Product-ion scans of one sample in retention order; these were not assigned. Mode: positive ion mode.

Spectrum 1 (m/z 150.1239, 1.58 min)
strong (>30%): 134.095 135.104
medium (5-30%): 83.051 90.905 94.073 105.072 106.066 107.073 120.082 133.090 136.105 148.112

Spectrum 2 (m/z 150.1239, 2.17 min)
strong (>30%): 120.082 134.098 135.104
medium (5-30%): 106.068 107.084 108.996 118.922 122.096 136.109 136.971 137.022 142.157 148.111

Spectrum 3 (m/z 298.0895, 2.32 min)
strong (>30%): 136.063
medium (5-30%): 95.083 105.066 118.930 119.039 136.119 137.040 137.068 146.935 164.919 205.885 227.022 227.871 243.903 250.921 253.196 270.929 280.895 292.902 293.904
weak (<5%): 207.955

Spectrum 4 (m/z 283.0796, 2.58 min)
strong (>30%): 136.060
medium (5-30%): 117.092 119.034 127.109 128.987 140.994 149.068 149.126 155.949 155.978 172.080 172.955 176.948 195.135 202.898 204.887 205.055 227.877 236.902 242.978 259.909 268.924

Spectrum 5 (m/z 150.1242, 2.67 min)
strong (>30%): 134.096 135.104
medium (5-30%): 100.950 104.008 107.073 115.051 116.938 117.069 118.066 120.081 121.085 134.959 136.111 150.127
weak (<5%): 72.965 93.070 134.065 137.050

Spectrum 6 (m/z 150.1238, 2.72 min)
strong (>30%): 120.081 134.095 135.103
medium (5-30%): 91.053 104.011 108.080 118.066 122.092 134.031 136.107 137.115 150.128
weak (<5%): 106.066 121.084 135.146

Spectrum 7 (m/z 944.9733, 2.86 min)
strong (>30%): 690.935 722.914 842.522 923.029 924.875 935.746

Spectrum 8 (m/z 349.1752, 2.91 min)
strong (>30%): 110.073 152.084 160.921 171.032 177.105 180.075 194.955 198.909 203.914 205.088 215.154 224.990 234.004 237.052 238.907 251.006 252.867 260.047 266.116 277.102 300.101 315.137

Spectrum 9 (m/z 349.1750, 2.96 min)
strong (>30%): 103.050 120.085 133.060 145.042 185.093 186.004 186.072 186.920 189.040 195.979 211.034 213.040 220.898 223.004 233.137 240.923 269.006 278.854 297.103 298.061 310.368 329.027

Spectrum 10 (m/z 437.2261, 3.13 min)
strong (>30%): 104.047 150.947 180.934 197.042 197.106 197.159 219.116 222.107 226.105 231.145 266.155 267.113 284.942 291.986 293.093 304.902 337.159 340.981 348.972 382.097 404.653 418.220

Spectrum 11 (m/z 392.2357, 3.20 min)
strong (>30%): 144.108 149.022 172.097 185.131 233.144 235.053 263.168 271.185 276.183 290.903 301.987 309.962 318.688 320.723 321.251 326.705 328.190 335.229 335.721 353.946 360.117 362.113

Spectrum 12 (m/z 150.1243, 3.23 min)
strong (>30%): 134.096 135.105 136.106
medium (5-30%): 88.952 95.072 106.066 107.073 108.078 116.968 117.067 119.970 120.081 137.111 148.110 150.126

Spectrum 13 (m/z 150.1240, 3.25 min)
strong (>30%): 134.096 135.104
medium (5-30%): 105.070 106.065 107.070 115.062 118.063 119.071 120.079 121.089 125.901 133.088 135.130 136.107 148.112 150.126
weak (<5%): 108.905 117.065 124.070

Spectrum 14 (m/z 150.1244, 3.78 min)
strong (>30%): 134.097 135.105
medium (5-30%): 106.067 107.072 118.067 120.082 136.108
weak (<5%): 91.054 93.068 94.063 94.092 95.070 117.058 121.087 130.066 132.084 133.847 134.903 137.106 137.143 138.093 139.094

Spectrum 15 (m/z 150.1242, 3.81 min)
strong (>30%): 134.096 135.104
medium (5-30%): 91.053 108.080 115.054 119.072 120.082 122.094 133.088 134.945 136.107 148.114
weak (<5%): 105.074 106.066 108.907 110.058 118.068 121.086 135.850 136.847 137.054 137.115

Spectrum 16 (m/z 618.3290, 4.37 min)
strong (>30%): 184.072
medium (5-30%): 104.109 117.056 129.103 135.000 185.080 186.083 200.000 211.092 214.926 219.098 279.160 300.905 312.159 395.149 447.156 448.032 463.942 504.923 521.100 588.084 618.337

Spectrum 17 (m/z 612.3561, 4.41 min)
strong (>30%): 104.107 105.105 132.103 178.107 204.062 245.186 288.917 294.170 328.139 345.165 360.207 398.066 416.232 427.374 462.927 474.261 492.228 499.211 501.058 547.117 576.359 610.355

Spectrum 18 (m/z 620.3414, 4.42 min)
strong (>30%): 184.071
medium (5-30%): 91.059 116.070 185.080 209.070 265.182 328.172 335.072 346.023 361.924 365.111 379.197 387.320 399.235 401.333 413.909 424.206 430.969 443.033 481.247 526.128 567.336

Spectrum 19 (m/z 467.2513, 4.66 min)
strong (>30%): 199.143 209.131 227.141 319.253 320.247 337.252 338.252 412.284
medium (5-30%): 149.131 158.078 176.113 185.138 200.155 210.146 212.147 213.164 215.183 241.160 241.195 250.151 254.198 348.976

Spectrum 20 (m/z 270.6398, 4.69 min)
strong (>30%): 105.073 107.084 109.102 113.986 159.121 161.136 171.080 181.099 190.086 204.126 206.109 211.105 216.097 235.097 235.125 244.134 253.135 255.141 262.141

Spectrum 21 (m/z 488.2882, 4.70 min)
strong (>30%): 413.270 470.286
medium (5-30%): 158.080 170.026 186.116 196.171 200.927 253.196 295.243 304.183 337.244 338.253 361.152 364.142 412.287 414.273 417.772 453.281 471.287 474.242 474.272 486.266

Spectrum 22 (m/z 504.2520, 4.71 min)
strong (>30%): 78.992 135.005 168.075 225.170 230.070 254.855 308.894 308.929 339.055 348.813 349.188 353.179 377.080 378.047 382.899 391.211 397.090 421.257 445.235 481.461 486.280 502.456

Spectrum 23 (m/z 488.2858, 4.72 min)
strong (>30%): 203.116 413.262 470.291 471.293
medium (5-30%): 170.003 171.113 194.120 220.928 229.075 235.022 240.176 249.103 249.920 319.146 326.893 339.836 346.153 413.342 414.261 423.212 473.252 474.248

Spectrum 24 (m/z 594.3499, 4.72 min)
strong (>30%): 104.107 132.103 576.353 577.355
medium (5-30%): 117.069 124.076 133.104 178.109 235.141 263.070 283.182 344.164 383.191 386.224 414.225 427.259 456.254 506.270 558.339 558.398 560.371 578.388

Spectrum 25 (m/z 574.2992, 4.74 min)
strong (>30%): 184.072
medium (5-30%): 155.108 173.073 185.077 186.081 203.046 235.141 236.128 236.159 246.923 280.189 292.902 293.171 311.144 326.077 391.148 450.669 463.154 482.553 511.279 518.333 570.987

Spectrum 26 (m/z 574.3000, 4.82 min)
strong (>30%): 184.074
medium (5-30%): 104.111 129.069 156.090 185.076 189.133 233.116 237.104 257.157 271.034 279.150 304.913 321.172 326.217 327.055 329.142 348.864 367.232 392.862 425.992 444.047 528.930

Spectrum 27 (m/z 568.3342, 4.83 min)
strong (>30%): 104.108 204.062
medium (5-30%): 123.081 125.056 132.100 144.064 145.100 155.038 158.958 179.107 184.069 202.077 207.101 315.162 365.039 373.237 411.370 418.187 424.199 435.234 487.251 536.366

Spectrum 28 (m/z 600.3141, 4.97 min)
strong (>30%): 184.072
medium (5-30%): 145.050 165.096 185.072 225.169 227.080 241.164 261.046 265.960 278.200 279.137 293.147 297.161 311.214 321.061 329.232 347.142 367.396 421.020 454.789 457.109 475.202

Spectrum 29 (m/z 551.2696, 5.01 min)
strong (>30%): 549.264
medium (5-30%): 107.974 125.062 127.038 156.989 157.049 183.136 189.160 202.060 236.152 251.085 257.940 259.146 288.210 295.045 337.199 345.690 350.893 389.226 391.203 441.172 533.268

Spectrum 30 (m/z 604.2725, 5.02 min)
strong (>30%): 184.073
medium (5-30%): 107.048 122.107 125.003 126.006 131.089 133.104 137.094 151.107 163.066 175.118 242.141 244.183 251.142 259.169 268.175 271.077 327.224 340.177 345.241 353.081 419.274

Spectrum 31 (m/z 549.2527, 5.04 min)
strong (>30%): 97.030 103.040 104.106 115.956 121.100 175.151 179.956 184.073 185.045 200.975 223.072 279.131 298.133 310.891 360.162 401.034 444.409 457.271 465.264 506.324 533.094 547.269

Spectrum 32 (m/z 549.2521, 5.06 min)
strong (>30%): 141.068 171.029 184.067 197.070 201.071 214.900 237.148 275.119 290.157 309.115 309.153 331.120 349.270 363.152 377.165 386.471 396.401 439.868 440.156 493.240 534.349 547.273

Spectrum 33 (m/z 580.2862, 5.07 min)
strong (>30%): 146.985 397.237 398.247
medium (5-30%): 96.996 107.968 138.049 139.080 185.133 230.958 332.128 336.955 339.883 358.035 421.360 429.817 439.234 452.365 453.237 507.337 519.293 521.226 522.231

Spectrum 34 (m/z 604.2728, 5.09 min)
strong (>30%): 184.074 185.080
medium (5-30%): 104.108 137.096 155.105 162.092 190.136 191.145 217.129 229.156 259.124 265.182 281.192 330.910 354.931 385.868 401.270 435.160 478.065 486.241 507.534 568.322

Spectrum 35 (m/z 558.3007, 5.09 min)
strong (>30%): 184.071
medium (5-30%): 104.105 133.097 155.016 169.078 181.078 184.201 185.074 186.991 236.150 239.131 253.111 271.080 288.922 297.041 319.228 393.979 413.953 417.853 439.129 538.807 540.377

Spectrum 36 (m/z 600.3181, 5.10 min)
strong (>30%): 184.072
medium (5-30%): 104.106 125.005 133.098 135.109 145.100 160.987 162.090 186.080 239.125 314.216 332.901 346.138 353.164 356.286 373.198 399.238 405.887 424.211 462.850 485.053 525.366

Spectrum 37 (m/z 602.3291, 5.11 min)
strong (>30%): 184.073
medium (5-30%): 104.106 111.052 137.096 156.083 161.100 185.072 185.117 186.081 199.148 241.141 258.106 264.955 287.161 301.247 310.225 354.834 401.273 419.295 527.000 531.299 567.326

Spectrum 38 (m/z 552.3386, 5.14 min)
strong (>30%): 104.107 132.098 534.346 535.345
medium (5-30%): 128.038 178.109 184.071 191.145 213.020 265.036 306.152 319.214 370.217 381.304 389.147 425.352 442.230 451.468 504.190 534.394 549.262 550.340

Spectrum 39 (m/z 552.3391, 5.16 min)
strong (>30%): 104.108 236.150 534.341
medium (5-30%): 132.100 135.116 137.099 178.109 179.068 255.943 271.861 307.145 335.178 367.939 382.872 389.234 391.247 396.238 477.278 535.350 536.348 549.277 550.262

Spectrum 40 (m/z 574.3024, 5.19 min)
strong (>30%): 184.074
medium (5-30%): 104.104 105.070 141.148 157.034 162.186 166.071 175.949 185.080 229.029 256.131 279.114 279.909 289.056 295.076 324.845 355.164 414.865 480.156 490.300 519.205 560.362

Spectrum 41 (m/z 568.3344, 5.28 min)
strong (>30%): 132.101 184.074 306.154 307.155 361.209 442.247
medium (5-30%): 104.105 234.141 284.146 319.156 331.106 346.222 349.124 360.191 395.212 416.219 433.251 477.090 513.211 518.368 549.278 552.398

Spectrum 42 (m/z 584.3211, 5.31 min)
strong (>30%): 184.072
medium (5-30%): 67.099 104.103 186.072 187.145 189.106 226.075 233.189 255.131 277.099 282.134 289.181 307.898 310.912 315.148 333.238 387.225 416.422 433.161 438.829 443.289 515.116

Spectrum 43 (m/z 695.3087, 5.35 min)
strong (>30%): 104.105 107.966 198.979 229.170 315.084 347.171 351.176 356.146 388.213 389.162 449.123 453.253 469.276 508.726 533.267 534.280 571.780 599.792 609.319 649.308 685.698 693.327

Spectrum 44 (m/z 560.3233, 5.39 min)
strong (>30%): 184.075
medium (5-30%): 104.110 111.046 123.116 185.072 190.869 195.030 201.042 231.109 234.132 250.175 300.232 302.077 307.197 321.129 349.210 384.021 401.265 501.222 519.213 544.357 557.236

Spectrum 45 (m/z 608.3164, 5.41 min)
strong (>30%): 184.073 424.258 425.265 426.267 547.239 548.244 549.261 550.254 608.322
medium (5-30%): 104.110 134.079 146.983 176.087 200.950 202.065 207.995 209.073 393.288 423.250 487.234 498.127 503.234

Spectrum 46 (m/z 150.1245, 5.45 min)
strong (>30%): 134.097 135.104
medium (5-30%): 106.066 120.080 136.109 150.127
weak (<5%): 91.055 94.067 104.051 107.078 108.077 115.963 117.060 118.066 121.089 122.095 132.087 134.843 135.169 137.108 143.120 148.112

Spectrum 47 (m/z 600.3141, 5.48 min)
strong (>30%): 184.074
medium (5-30%): 104.108 106.968 129.055 170.959 183.087 185.076 206.057 256.902 258.109 275.020 321.054 329.085 352.147 382.226 412.129 416.256 468.303 474.227 483.192 529.791 542.262

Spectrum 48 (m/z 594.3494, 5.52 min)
strong (>30%): 132.103 306.152 468.262 469.260
medium (5-30%): 104.107 133.114 176.090 178.113 206.054 234.131 252.981 293.145 307.160 332.280 346.179 348.190 386.213 387.225 388.220 428.233 504.301 545.344

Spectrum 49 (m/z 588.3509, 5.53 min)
strong (>30%): 184.072
medium (5-30%): 99.079 104.109 107.970 145.069 148.895 164.079 246.940 257.189 329.250 331.259 343.267 355.261 357.248 359.297 381.288 387.276 405.299 419.303 431.220 433.850 485.276

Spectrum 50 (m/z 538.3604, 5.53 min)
strong (>30%): 236.148 520.364
medium (5-30%): 144.104 146.979 187.151 209.128 219.110 219.148 238.154 290.149 349.232 395.485 479.211 502.351 503.352 518.079 521.365 522.377 523.374 536.353
weak (<5%): 195.108 203.099

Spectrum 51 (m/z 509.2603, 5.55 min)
strong (>30%): 142.950 173.042 181.027 189.125 195.117 203.055 217.193 218.089 236.151 259.085 290.940 293.137 326.062 332.233 347.214 361.167 394.224 411.341 418.195 441.154 450.956 507.331

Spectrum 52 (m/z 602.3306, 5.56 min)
strong (>30%): 184.071
medium (5-30%): 104.108 107.087 190.136 228.129 301.088 314.858 357.207 363.193 384.864 394.176 395.213 396.035 407.849 446.235 458.164 467.205 476.237 477.239 524.139 568.349 586.308

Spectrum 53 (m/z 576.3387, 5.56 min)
strong (>30%): 104.108 132.100 388.289 509.279
medium (5-30%): 133.099 134.100 135.010 149.126 197.117 214.162 226.160 246.156 249.159 289.150 304.913 351.244 395.295 421.486 429.243 450.233 473.663 544.325

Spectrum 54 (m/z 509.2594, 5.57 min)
strong (>30%): 109.032 117.054 123.121 129.067 158.961 176.988 202.071 203.057 220.931 229.111 259.089 263.157 278.210 287.144 289.140 295.185 355.134 421.351 431.229 462.811 493.213 507.323

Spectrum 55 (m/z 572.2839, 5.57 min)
strong (>30%): 188.114 387.290
medium (5-30%): 109.873 111.994 132.100 133.106 135.962 137.101 159.114 168.003 184.074 199.030 216.186 219.139 239.178 271.250 275.041 277.050 282.211 377.231 381.199 408.911

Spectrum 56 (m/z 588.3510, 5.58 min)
strong (>30%): 184.074 387.287
medium (5-30%): 95.089 104.107 119.084 125.014 129.055 132.992 137.059 173.025 175.156 185.081 197.117 227.130 237.141 245.123 310.067 314.264 402.278 405.296 478.810 570.364

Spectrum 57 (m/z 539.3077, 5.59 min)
strong (>30%): 236.149 522.377
medium (5-30%): 91.055 117.067 131.088 133.102 155.086 159.121 187.113 237.148 238.166 241.185 267.216 285.174 285.220 378.282 437.097 479.220 504.362 520.359 521.365 523.379

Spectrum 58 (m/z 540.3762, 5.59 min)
strong (>30%): 236.147 522.377 523.383
medium (5-30%): 64.976 144.073 147.077 149.099 162.117 175.143 237.147 244.208 247.172 259.175 285.219 357.049 412.287 419.164 502.347 504.380 505.370 520.367 521.362

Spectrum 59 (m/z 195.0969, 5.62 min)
strong (>30%): 95.050 121.029
medium (5-30%): 93.031 94.042 97.061 140.039 140.956 143.944 151.052 158.925 160.921 162.914 168.060 170.959 176.933 176.981 179.041

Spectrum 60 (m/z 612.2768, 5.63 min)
strong (>30%): 207.999 507.245
medium (5-30%): 117.066 119.082 120.964 153.094 189.158 189.982 223.116 265.960 322.239 403.281 409.225 409.284 425.269 426.268 427.267 477.234 523.243 529.277 551.278 594.283

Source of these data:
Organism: Acropora yongei
Acquired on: maXis
Preparation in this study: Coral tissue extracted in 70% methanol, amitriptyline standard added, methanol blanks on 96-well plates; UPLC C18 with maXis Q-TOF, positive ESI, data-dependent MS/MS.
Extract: 70% methanol
Method: C18 UPLC, positive ESI, maXis Q-TOF
Material: coral tissue extract
Project: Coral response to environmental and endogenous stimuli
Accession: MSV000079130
